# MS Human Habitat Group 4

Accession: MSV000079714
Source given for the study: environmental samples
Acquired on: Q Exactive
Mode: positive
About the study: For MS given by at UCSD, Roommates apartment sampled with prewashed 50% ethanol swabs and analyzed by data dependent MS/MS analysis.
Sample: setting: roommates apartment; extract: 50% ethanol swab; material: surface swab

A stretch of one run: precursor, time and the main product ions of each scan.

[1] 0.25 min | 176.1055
82.053 [36]; 83.061 [4]; 86.025 [8]; 87.045 [8]; 88.022 [19]; 93.046 [7]; 94.053 [19]; 95.062 [14]; 108.069 [14]; 117.072 [4]; 119.087 [3]; 120.057 [3]; 134.071 [42]; 135.079 [100]; 136.084 [6]; 153.091 [3]; 161.083 [6]; 176.105 [75]

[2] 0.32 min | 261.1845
147.118 [2]; 149.023 [34]; 163.114 [3]; 205.125 [12]; 261.184 [100]

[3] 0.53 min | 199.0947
93.070 [11]; 95.050 [26]; 99.044 [16]; 109.065 [12]; 113.964 [14]; 128.951 [19]; 135.080 [12]; 137.060 [16]; 139.075 [11]; 141.054 [14]; 146.962 [15]; 154.086 [14]; 155.045 [12]; 155.070 [16]; 173.012 [11]; 181.013 [19]; 181.087 [13]; 199.094 [100]

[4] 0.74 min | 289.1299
111.046 [7]; 113.964 [12]; 116.072 [5]; 123.046 [16]; 135.044 [20]; 139.041 [34]; 142.049 [8]; 151.039 [7]; 171.101 [14]; 176.118 [12]; 211.931 [8]; 212.070 [21]; 217.108 [6]; 230.060 [6]; 230.081 [100]; 231.084 [14]; 257.110 [12]; 271.124 [12]

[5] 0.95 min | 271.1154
87.045 [8]; 89.061 [8]; 95.051 [7]; 95.086 [4]; 99.045 [7]; 103.039 [10]; 109.066 [3]; 125.098 [7]; 133.088 [5]; 143.108 [6]; 162.082 [5]; 171.085 [19]; 180.093 [7]; 181.051 [3]; 203.026 [7]; 227.176 [24]; 253.130 [5]; 271.119 [100]

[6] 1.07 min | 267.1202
81.071 [6]; 99.045 [7]; 102.056 [4]; 109.066 [4]; 120.066 [11]; 121.040 [10]; 123.082 [5]; 125.061 [4]; 149.023 [10]; 180.994 [4]; 207.102 [7]; 209.082 [5]; 227.025 [4]; 231.080 [5]; 245.037 [3]; 249.087 [100]; 250.089 [11]; 251.092 [3]

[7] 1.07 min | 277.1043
81.071 [10]; 84.045 [16]; 85.030 [14]; 88.041 [11]; 95.050 [20]; 95.087 [12]; 97.066 [10]; 114.093 [10]; 120.082 [11]; 130.050 [49]; 139.077 [11]; 149.023 [80]; 176.057 [12]; 186.057 [28]; 189.024 [30]; 233.072 [11]; 259.115 [100]; 260.124 [10]

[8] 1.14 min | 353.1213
85.029 [2]; 114.093 [2]; 120.082 [2]; 145.051 [2]; 149.024 [5]; 168.079 [2]; 181.086 [5]; 197.024 [2]; 353.120 [100]

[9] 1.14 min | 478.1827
113.072 [11]; 114.056 [2]; 115.088 [6]; 116.072 [2]; 123.045 [3]; 139.040 [2]; 140.069 [2]; 151.041 [8]; 159.076 [100]; 160.082 [7]; 176.103 [84]; 177.108 [3]; 188.073 [5]; 244.086 [1]; 285.079 [1]; 303.085 [11]; 304.094 [1]; 427.368 [2]

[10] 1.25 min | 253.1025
87.045 [42]; 89.061 [43]; 95.050 [38]; 95.087 [28]; 97.066 [24]; 99.045 [26]; 103.077 [35]; 107.087 [14]; 121.041 [24]; 123.082 [26]; 133.087 [24]; 149.097 [13]; 151.099 [27]; 193.084 [69]; 209.120 [14]; 209.138 [100]; 213.926 [42]; 235.110 [79]

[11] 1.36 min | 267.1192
81.071 [6]; 95.051 [6]; 95.087 [4]; 99.046 [10]; 109.066 [7]; 121.066 [6]; 163.040 [6]; 207.100 [12]; 209.082 [13]; 227.003 [5]; 244.890 [6]; 244.987 [6]; 245.010 [100]; 246.017 [9]; 249.114 [4]; 251.091 [5]; 251.128 [3]; 263.026 [11]

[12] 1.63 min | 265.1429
95.049 [47]; 109.065 [47]; 111.046 [41]; 119.086 [66]; 135.080 [100]; 147.080 [50]; 159.080 [44]; 159.117 [44]; 161.096 [56]; 165.091 [50]; 175.075 [89]; 175.114 [48]; 187.114 [63]; 201.127 [56]; 203.106 [67]; 229.126 [49]; 246.971 [50]; 247.132 [79]

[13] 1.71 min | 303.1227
113.964 [2]; 122.036 [2]; 123.044 [2]; 126.019 [2]; 137.060 [100]; 138.063 [10]; 144.029 [9]; 147.044 [1]; 149.023 [1]; 151.039 [3]; 160.060 [2]; 167.070 [2]; 172.024 [9]; 185.117 [6]; 189.050 [1]; 190.034 [12]; 217.990 [1]; 258.133 [2]

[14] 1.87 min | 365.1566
86.098 [1]; 95.051 [1]; 99.045 [1]; 109.066 [1]; 123.082 [1]; 149.014 [1]; 149.025 [1]; 153.056 [1]; 165.093 [1]; 167.070 [3]; 168.076 [2]; 185.081 [4]; 193.051 [1]; 259.066 [1]; 306.161 [3]; 333.144 [4]; 347.168 [2]; 365.157 [100]

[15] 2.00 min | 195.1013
89.060 [63]; 93.070 [33]; 95.050 [43]; 107.049 [63]; 107.086 [35]; 109.065 [36]; 123.081 [31]; 135.080 [57]; 137.096 [33]; 149.096 [36]; 151.039 [51]; 151.075 [64]; 163.075 [38]; 167.070 [42]; 177.091 [26]; 179.070 [44]; 179.109 [27]; 195.104 [100]

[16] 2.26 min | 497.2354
85.030 [1]; 86.098 [1]; 87.045 [1]; 97.030 [1]; 113.060 [1]; 137.060 [14]; 140.070 [1]; 149.061 [1]; 181.052 [2]; 184.076 [1]; 185.081 [3]; 211.078 [1]; 267.162 [1]; 271.096 [8]; 479.250 [1]; 497.235 [100]

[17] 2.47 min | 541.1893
85.029 [3]; 151.075 [4]; 155.070 [3]; 181.049 [100]; 181.088 [4]; 182.053 [11]; 189.091 [4]; 199.060 [4]; 209.081 [5]; 219.101 [23]; 220.105 [6]; 223.096 [4]; 261.112 [3]; 287.128 [3]; 289.107 [6]; 307.117 [3]; 331.153 [4]; 343.102 [3]

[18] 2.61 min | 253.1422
93.070 [11]; 95.050 [17]; 95.086 [13]; 99.046 [11]; 107.086 [16]; 109.065 [23]; 111.081 [11]; 121.065 [12]; 123.081 [12]; 127.075 [15]; 135.080 [20]; 175.112 [23]; 189.127 [12]; 209.120 [17]; 211.075 [14]; 217.122 [18]; 235.137 [15]; 253.141 [100]

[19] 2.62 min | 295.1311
107.051 [21]; 131.051 [30]; 133.067 [90]; 135.083 [30]; 145.067 [19]; 151.041 [21]; 151.078 [26]; 163.078 [100]; 181.053 [32]; 199.079 [20]; 211.079 [63]; 235.080 [25]; 237.095 [78]; 249.096 [22]; 253.091 [49]; 259.117 [19]; 277.128 [77]; 278.132 [18]

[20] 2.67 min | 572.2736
137.060 [4]; 151.039 [4]; 151.075 [5]; 161.060 [7]; 163.075 [20]; 167.070 [100]; 168.074 [11]; 177.091 [5]; 179.070 [5]; 181.049 [26]; 181.088 [10]; 193.086 [28]; 233.117 [5]; 355.154 [14]; 356.157 [4]; 387.180 [10]; 405.190 [24]; 406.194 [7]

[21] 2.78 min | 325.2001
93.070 [7]; 95.050 [9]; 97.065 [7]; 99.044 [17]; 107.086 [8]; 109.065 [10]; 123.081 [11]; 125.096 [10]; 135.080 [8]; 137.060 [9]; 149.096 [7]; 153.091 [7]; 163.075 [7]; 181.049 [9]; 211.075 [15]; 291.101 [10]; 309.117 [7]; 325.204 [100]

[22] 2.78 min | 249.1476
93.070 [19]; 99.044 [19]; 107.086 [17]; 109.066 [20]; 123.081 [20]; 125.096 [18]; 131.086 [19]; 133.101 [21]; 145.101 [17]; 149.096 [17]; 159.080 [18]; 187.075 [19]; 189.091 [15]; 189.127 [20]; 191.105 [29]; 231.138 [21]; 233.153 [16]; 249.151 [100]

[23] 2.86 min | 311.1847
81.070 [10]; 93.070 [13]; 95.086 [17]; 99.044 [17]; 107.086 [19]; 109.065 [13]; 109.101 [13]; 119.086 [10]; 121.101 [14]; 123.081 [17]; 125.060 [26]; 125.096 [18]; 133.101 [14]; 151.039 [95]; 209.117 [32]; 211.076 [12]; 293.174 [11]; 311.182 [100]

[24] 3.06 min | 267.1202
81.070 [69]; 85.065 [53]; 93.070 [61]; 95.050 [57]; 95.086 [57]; 99.044 [100]; 107.086 [66]; 109.065 [70]; 119.087 [56]; 121.065 [57]; 121.101 [54]; 123.081 [89]; 149.096 [56]; 191.106 [65]; 209.117 [62]; 231.138 [61]; 245.047 [99]; 249.152 [94]

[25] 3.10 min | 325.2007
93.070 [41]; 95.050 [43]; 95.086 [45]; 97.065 [34]; 99.044 [94]; 107.086 [55]; 109.065 [59]; 119.086 [37]; 121.101 [34]; 123.081 [59]; 125.096 [66]; 127.075 [41]; 135.080 [40]; 137.061 [36]; 205.125 [36]; 289.184 [47]; 307.196 [44]; 325.204 [100]

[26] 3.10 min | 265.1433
93.070 [27]; 95.050 [27]; 95.086 [23]; 99.044 [44]; 107.086 [25]; 109.065 [28]; 123.081 [31]; 125.096 [28]; 135.080 [23]; 149.096 [27]; 189.114 [45]; 191.106 [22]; 231.138 [24]; 233.115 [23]; 247.138 [26]; 249.116 [24]; 249.148 [29]; 265.141 [100]

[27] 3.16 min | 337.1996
81.070 [4]; 93.070 [4]; 95.049 [5]; 95.086 [5]; 99.044 [6]; 101.060 [6]; 107.087 [5]; 109.065 [6]; 111.081 [5]; 123.081 [6]; 125.096 [5]; 135.082 [4]; 149.023 [3]; 149.096 [4]; 153.093 [4]; 215.131 [5]; 319.194 [4]; 337.198 [100]

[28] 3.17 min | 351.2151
81.070 [3]; 85.065 [3]; 93.070 [4]; 95.086 [4]; 99.044 [8]; 107.087 [4]; 109.065 [6]; 123.081 [4]; 125.096 [5]; 135.080 [4]; 149.096 [4]; 153.091 [4]; 165.091 [4]; 183.102 [3]; 251.129 [4]; 293.172 [8]; 333.204 [6]; 351.220 [100]

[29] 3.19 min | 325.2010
81.070 [27]; 93.070 [35]; 95.050 [30]; 95.086 [33]; 97.065 [29]; 99.044 [50]; 107.086 [37]; 109.065 [43]; 119.086 [26]; 123.081 [42]; 125.096 [33]; 135.080 [30]; 137.060 [54]; 163.075 [43]; 181.052 [32]; 251.161 [46]; 289.184 [26]; 325.204 [100]

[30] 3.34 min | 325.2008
81.070 [53]; 93.070 [68]; 95.050 [56]; 95.086 [64]; 99.044 [98]; 107.049 [54]; 107.086 [81]; 109.065 [97]; 119.086 [54]; 123.081 [86]; 125.096 [73]; 127.112 [62]; 133.101 [53]; 135.080 [61]; 137.060 [67]; 289.184 [58]; 307.190 [63]; 325.204 [100]

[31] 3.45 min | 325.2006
81.070 [65]; 86.097 [81]; 91.056 [76]; 93.070 [79]; 95.086 [74]; 99.045 [81]; 107.087 [74]; 109.065 [79]; 109.101 [59]; 123.081 [100]; 125.096 [73]; 137.060 [62]; 153.091 [70]; 183.101 [92]; 267.159 [64]; 289.179 [86]; 307.195 [65]; 325.203 [93]

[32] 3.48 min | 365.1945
81.071 [12]; 93.070 [11]; 95.049 [11]; 95.086 [12]; 99.044 [20]; 107.086 [13]; 109.065 [12]; 123.081 [13]; 125.096 [15]; 133.103 [8]; 135.080 [9]; 149.096 [10]; 165.091 [9]; 183.102 [8]; 217.147 [13]; 347.190 [10]; 349.206 [10]; 365.199 [100]

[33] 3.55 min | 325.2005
81.070 [57]; 93.070 [66]; 95.086 [68]; 97.065 [55]; 99.044 [72]; 107.086 [88]; 109.065 [68]; 109.102 [50]; 121.101 [49]; 123.081 [63]; 127.112 [52]; 135.080 [49]; 137.060 [62]; 149.098 [50]; 163.112 [100]; 249.185 [65]; 289.179 [65]; 325.204 [81]

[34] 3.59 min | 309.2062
81.070 [28]; 93.070 [29]; 95.086 [26]; 99.044 [46]; 105.070 [29]; 107.049 [34]; 107.086 [33]; 109.065 [31]; 121.101 [27]; 123.080 [42]; 125.096 [32]; 133.065 [31]; 137.060 [44]; 162.067 [35]; 163.111 [33]; 235.075 [27]; 291.194 [44]; 309.209 [100]

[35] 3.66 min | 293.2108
81.070 [72]; 93.070 [65]; 95.086 [78]; 99.044 [56]; 99.081 [53]; 105.070 [51]; 107.086 [86]; 109.065 [68]; 119.086 [59]; 123.081 [69]; 125.096 [54]; 127.112 [53]; 133.101 [58]; 143.108 [59]; 147.117 [58]; 149.096 [57]; 151.114 [53]; 275.205 [100]

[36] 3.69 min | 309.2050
93.070 [31]; 95.086 [32]; 99.044 [95]; 107.086 [39]; 109.065 [40]; 109.101 [27]; 121.101 [26]; 123.081 [42]; 125.096 [31]; 127.112 [43]; 135.080 [26]; 163.112 [36]; 205.122 [100]; 211.075 [58]; 223.133 [73]; 273.185 [37]; 291.195 [90]; 309.209 [92]

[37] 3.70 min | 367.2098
81.070 [15]; 93.071 [16]; 95.050 [13]; 95.087 [16]; 97.065 [12]; 99.044 [23]; 101.060 [19]; 107.086 [18]; 109.065 [16]; 109.102 [12]; 111.081 [12]; 119.086 [12]; 123.081 [13]; 125.096 [13]; 135.080 [12]; 137.096 [12]; 349.205 [13]; 367.215 [100]

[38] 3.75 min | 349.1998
93.070 [4]; 95.087 [4]; 99.044 [6]; 107.086 [4]; 109.065 [3]; 121.101 [3]; 123.081 [3]; 125.096 [5]; 135.080 [3]; 145.101 [3]; 149.096 [3]; 167.106 [3]; 175.075 [3]; 189.130 [3]; 209.117 [3]; 315.195 [3]; 333.211 [5]; 349.198 [100]

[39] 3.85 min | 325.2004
81.070 [67]; 93.070 [65]; 95.086 [100]; 99.044 [71]; 99.081 [54]; 105.034 [85]; 107.086 [68]; 109.065 [51]; 123.081 [57]; 125.096 [62]; 135.081 [50]; 137.060 [56]; 149.023 [60]; 151.112 [58]; 179.070 [84]; 289.179 [54]; 291.200 [54]; 325.205 [83]

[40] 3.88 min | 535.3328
81.070 [3]; 89.060 [5]; 95.086 [4]; 97.065 [3]; 99.044 [4]; 107.086 [5]; 109.065 [4]; 123.080 [4]; 125.096 [7]; 137.060 [7]; 149.096 [4]; 309.166 [5]; 335.182 [5]; 419.242 [7]; 477.286 [5]; 517.318 [5]; 519.334 [3]; 535.328 [100]

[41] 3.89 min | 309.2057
81.070 [57]; 93.070 [61]; 95.086 [68]; 97.102 [45]; 99.044 [90]; 99.081 [61]; 107.086 [68]; 109.065 [50]; 109.102 [46]; 119.086 [49]; 123.081 [60]; 125.096 [100]; 149.096 [46]; 151.112 [51]; 273.189 [50]; 275.205 [50]; 291.200 [74]; 309.209 [89]

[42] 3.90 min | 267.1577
81.070 [28]; 93.070 [21]; 95.086 [21]; 99.044 [17]; 107.086 [22]; 109.065 [15]; 109.101 [16]; 111.081 [14]; 119.086 [13]; 121.101 [16]; 123.081 [15]; 133.101 [14]; 147.117 [13]; 209.117 [21]; 231.138 [13]; 249.152 [20]; 249.188 [14]; 267.156 [100]

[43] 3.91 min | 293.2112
81.070 [79]; 93.070 [81]; 95.086 [100]; 99.046 [69]; 99.081 [60]; 107.086 [91]; 109.101 [75]; 119.086 [69]; 121.101 [67]; 123.081 [68]; 125.096 [62]; 133.101 [60]; 147.117 [57]; 149.096 [58]; 151.112 [84]; 275.205 [90]; 277.221 [86]; 293.216 [82]

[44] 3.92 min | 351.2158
81.070 [8]; 93.070 [10]; 95.050 [6]; 95.086 [9]; 99.044 [8]; 107.086 [9]; 109.065 [8]; 109.101 [6]; 111.081 [7]; 119.086 [6]; 123.081 [8]; 125.096 [8]; 133.101 [6]; 135.080 [6]; 149.023 [7]; 149.096 [7]; 333.211 [6]; 351.214 [100]

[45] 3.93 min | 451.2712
93.070 [5]; 95.086 [5]; 99.044 [7]; 107.087 [6]; 109.065 [6]; 109.102 [4]; 123.044 [4]; 123.080 [5]; 125.096 [10]; 137.060 [6]; 165.093 [6]; 193.124 [5]; 249.146 [7]; 309.167 [7]; 393.222 [4]; 419.240 [7]; 433.258 [8]; 451.268 [100]

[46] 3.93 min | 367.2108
81.070 [26]; 93.070 [29]; 95.050 [24]; 95.086 [30]; 99.044 [34]; 107.086 [32]; 109.065 [27]; 109.102 [25]; 111.081 [20]; 121.103 [21]; 123.081 [23]; 125.096 [24]; 133.103 [28]; 149.096 [25]; 163.112 [21]; 251.126 [20]; 275.200 [35]; 367.215 [100]

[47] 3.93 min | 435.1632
93.070 [3]; 95.086 [3]; 99.045 [3]; 107.086 [3]; 109.065 [3]; 121.065 [3]; 123.081 [3]; 125.096 [4]; 149.061 [3]; 167.070 [5]; 173.119 [3]; 177.055 [4]; 181.050 [5]; 208.073 [4]; 209.080 [6]; 263.052 [5]; 377.230 [4]; 435.163 [100]

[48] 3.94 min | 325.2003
81.070 [56]; 93.070 [55]; 95.049 [43]; 95.086 [62]; 97.065 [39]; 99.044 [100]; 99.081 [42]; 107.086 [57]; 109.065 [48]; 109.101 [42]; 123.081 [63]; 125.096 [55]; 137.060 [49]; 137.096 [41]; 153.093 [39]; 289.179 [42]; 307.195 [44]; 325.204 [94]

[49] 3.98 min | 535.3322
93.070 [4]; 95.050 [4]; 95.086 [4]; 97.066 [3]; 99.044 [4]; 107.086 [5]; 123.081 [4]; 125.096 [6]; 135.081 [3]; 137.060 [4]; 263.052 [8]; 309.167 [8]; 335.189 [4]; 379.210 [3]; 419.241 [5]; 477.285 [6]; 517.318 [6]; 535.332 [100]

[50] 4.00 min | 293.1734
81.070 [29]; 93.070 [42]; 95.086 [41]; 99.044 [34]; 99.081 [27]; 107.086 [41]; 109.065 [28]; 109.101 [26]; 111.081 [26]; 119.086 [24]; 121.101 [26]; 123.042 [39]; 123.081 [35]; 133.101 [32]; 147.117 [31]; 149.096 [25]; 275.204 [33]; 293.177 [100]

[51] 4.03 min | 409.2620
81.070 [21]; 83.050 [20]; 85.065 [23]; 93.070 [24]; 95.050 [22]; 95.086 [26]; 99.044 [36]; 101.060 [41]; 107.086 [29]; 109.065 [28]; 109.103 [26]; 121.101 [21]; 123.081 [30]; 125.096 [33]; 127.112 [24]; 149.096 [22]; 153.093 [19]; 409.263 [100]

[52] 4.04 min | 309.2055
81.070 [63]; 93.070 [63]; 95.086 [72]; 99.044 [72]; 99.081 [49]; 107.087 [70]; 109.065 [48]; 109.103 [46]; 119.086 [50]; 121.101 [49]; 123.080 [83]; 125.096 [61]; 133.101 [58]; 149.096 [49]; 273.184 [57]; 275.205 [53]; 291.200 [91]; 309.209 [100]

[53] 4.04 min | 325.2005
81.071 [67]; 93.070 [67]; 95.050 [66]; 95.086 [100]; 99.044 [59]; 99.082 [64]; 107.086 [84]; 109.065 [58]; 109.101 [62]; 119.086 [60]; 121.101 [64]; 123.080 [73]; 125.096 [80]; 133.101 [59]; 163.112 [62]; 289.184 [61]; 291.194 [92]; 325.205 [85]

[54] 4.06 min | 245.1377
79.055 [7]; 81.070 [10]; 83.086 [24]; 93.070 [9]; 97.102 [72]; 98.105 [7]; 107.086 [22]; 109.101 [11]; 115.076 [20]; 124.087 [40]; 125.096 [100]; 126.099 [9]; 135.082 [8]; 153.091 [8]; 171.102 [14]; 189.112 [79]; 190.116 [9]; 227.131 [13]

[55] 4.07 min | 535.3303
95.049 [4]; 99.044 [5]; 107.086 [6]; 109.065 [4]; 123.080 [4]; 125.096 [8]; 135.080 [4]; 137.059 [4]; 251.126 [4]; 309.167 [4]; 335.184 [6]; 379.209 [4]; 393.227 [4]; 401.218 [4]; 419.243 [4]; 477.285 [5]; 517.321 [5]; 535.329 [100]

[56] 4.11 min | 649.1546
75.045 [4]; 89.060 [6]; 97.102 [2]; 125.096 [5]; 133.086 [3]; 149.023 [100]; 150.027 [8]; 189.112 [5]; 205.049 [45]; 206.053 [6]; 223.060 [20]; 224.063 [2]; 227.128 [5]; 245.138 [10]; 279.086 [22]; 280.089 [4]; 427.102 [9]; 428.105 [3]

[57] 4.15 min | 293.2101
81.070 [50]; 93.070 [61]; 95.050 [67]; 95.086 [61]; 99.082 [41]; 107.086 [62]; 109.101 [48]; 119.086 [45]; 121.101 [41]; 123.080 [44]; 125.096 [35]; 127.112 [40]; 133.101 [46]; 147.117 [37]; 149.023 [52]; 149.096 [44]; 151.112 [100]; 275.205 [52]

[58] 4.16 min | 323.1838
81.070 [35]; 93.070 [37]; 95.086 [46]; 99.044 [32]; 99.081 [28]; 107.086 [37]; 109.065 [31]; 121.103 [30]; 123.082 [31]; 125.096 [30]; 133.103 [29]; 135.080 [29]; 151.112 [28]; 153.093 [32]; 289.179 [34]; 305.179 [28]; 307.195 [29]; 323.188 [100]

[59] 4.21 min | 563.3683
83.050 [2]; 83.086 [2]; 89.060 [2]; 95.086 [3]; 97.065 [2]; 97.102 [2]; 99.044 [3]; 107.086 [3]; 109.065 [3]; 123.080 [3]; 125.096 [5]; 135.080 [2]; 189.113 [2]; 199.096 [3]; 213.111 [3]; 227.127 [3]; 447.275 [2]; 563.375 [100]

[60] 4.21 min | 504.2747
93.071 [13]; 97.103 [30]; 107.087 [23]; 109.103 [12]; 125.098 [50]; 133.103 [25]; 151.114 [12]; 161.099 [17]; 171.104 [13]; 189.095 [12]; 189.115 [52]; 225.116 [15]; 227.132 [100]; 228.135 [17]; 245.143 [78]; 299.155 [58]; 469.254 [46]; 470.258 [13]

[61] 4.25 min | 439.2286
81.070 [73]; 93.071 [68]; 95.050 [63]; 95.087 [100]; 99.044 [59]; 107.086 [82]; 109.065 [58]; 109.101 [78]; 111.081 [55]; 125.098 [70]; 135.117 [67]; 149.096 [54]; 163.112 [67]; 211.094 [66]; 227.128 [76]; 255.159 [65]; 267.124 [53]; 273.169 [63]

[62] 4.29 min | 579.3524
81.070 [7]; 83.086 [7]; 89.061 [6]; 95.050 [9]; 95.086 [8]; 97.065 [6]; 99.045 [7]; 107.087 [10]; 109.065 [7]; 111.081 [7]; 123.082 [7]; 125.096 [14]; 184.073 [10]; 363.215 [8]; 437.250 [12]; 463.266 [15]; 521.309 [11]; 579.352 [100]

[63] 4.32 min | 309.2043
81.070 [50]; 93.070 [49]; 95.086 [52]; 99.044 [60]; 105.070 [43]; 107.086 [49]; 109.101 [40]; 119.086 [39]; 123.081 [45]; 133.065 [51]; 137.060 [55]; 149.096 [40]; 162.067 [51]; 193.122 [45]; 275.205 [62]; 291.194 [68]; 293.216 [46]; 309.209 [100]

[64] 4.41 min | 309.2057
81.070 [59]; 93.071 [55]; 95.086 [64]; 99.044 [72]; 99.081 [53]; 107.086 [60]; 109.065 [45]; 109.101 [49]; 121.103 [43]; 123.082 [59]; 125.096 [52]; 163.111 [44]; 205.122 [44]; 273.184 [42]; 275.205 [48]; 291.195 [100]; 293.216 [44]; 309.209 [91]

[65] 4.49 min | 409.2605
81.070 [11]; 93.071 [12]; 95.049 [7]; 95.087 [14]; 97.103 [9]; 99.044 [12]; 105.070 [8]; 107.086 [14]; 109.065 [7]; 109.101 [9]; 119.086 [8]; 121.101 [8]; 123.081 [9]; 125.096 [15]; 133.103 [8]; 135.082 [6]; 147.117 [7]; 409.259 [100]

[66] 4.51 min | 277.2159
81.070 [95]; 91.055 [45]; 93.070 [58]; 95.086 [100]; 105.070 [54]; 107.086 [76]; 109.065 [31]; 109.102 [66]; 119.086 [36]; 121.101 [90]; 123.081 [43]; 125.096 [83]; 133.101 [40]; 135.117 [60]; 149.133 [50]; 177.164 [60]; 233.133 [39]; 277.219 [58]

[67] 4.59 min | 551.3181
81.071 [29]; 93.071 [28]; 95.050 [27]; 95.087 [37]; 97.066 [26]; 99.044 [30]; 107.086 [54]; 109.065 [33]; 109.101 [32]; 123.044 [28]; 123.082 [29]; 125.098 [56]; 184.076 [25]; 189.114 [28]; 227.127 [34]; 251.126 [27]; 309.173 [24]; 551.312 [100]

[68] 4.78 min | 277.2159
79.055 [41]; 81.070 [98]; 91.055 [68]; 93.070 [85]; 95.086 [100]; 105.070 [65]; 107.086 [62]; 109.065 [41]; 109.101 [69]; 117.070 [39]; 119.086 [49]; 121.103 [68]; 133.101 [57]; 135.117 [66]; 147.117 [42]; 149.023 [42]; 149.133 [41]; 233.133 [48]

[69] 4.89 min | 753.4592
81.070 [5]; 89.060 [6]; 95.086 [5]; 97.102 [4]; 107.086 [6]; 109.102 [4]; 121.103 [4]; 123.082 [3]; 125.096 [7]; 133.086 [5]; 135.082 [4]; 149.098 [4]; 184.073 [4]; 189.115 [4]; 227.131 [6]; 437.194 [4]; 438.197 [3]; 753.461 [100]

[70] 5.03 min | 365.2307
81.071 [86]; 93.071 [78]; 95.050 [53]; 95.086 [100]; 97.065 [53]; 99.044 [69]; 99.081 [88]; 107.087 [74]; 109.065 [54]; 109.102 [81]; 119.086 [57]; 121.103 [74]; 123.081 [54]; 125.098 [87]; 133.103 [77]; 149.096 [53]; 193.123 [51]; 248.165 [78]

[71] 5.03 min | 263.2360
81.070 [80]; 93.070 [44]; 95.086 [100]; 105.034 [23]; 105.070 [21]; 107.087 [40]; 109.101 [69]; 119.086 [29]; 121.103 [46]; 123.118 [27]; 133.103 [29]; 135.117 [34]; 147.117 [25]; 149.134 [28]; 150.984 [20]; 161.132 [25]; 245.226 [51]; 247.173 [20]

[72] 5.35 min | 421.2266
81.070 [2]; 93.070 [2]; 95.086 [2]; 97.065 [1]; 107.086 [1]; 109.065 [1]; 109.101 [2]; 121.101 [1]; 146.982 [10]; 203.044 [2]; 221.055 [3]; 321.143 [9]; 322.146 [1]; 341.266 [100]; 342.269 [25]; 343.272 [2]; 421.232 [27]

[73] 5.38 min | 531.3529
83.086 [18]; 89.060 [17]; 97.102 [57]; 107.086 [21]; 109.101 [17]; 125.096 [79]; 127.112 [30]; 171.102 [15]; 189.112 [79]; 201.148 [24]; 227.127 [67]; 245.138 [30]; 343.248 [31]; 369.227 [28]; 371.242 [37]; 387.237 [28]; 513.341 [24]; 531.348 [100]

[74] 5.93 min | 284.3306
85.102 [37]; 88.076 [100]; 102.092 [78]; 116.107 [28]; 240.232 [52]
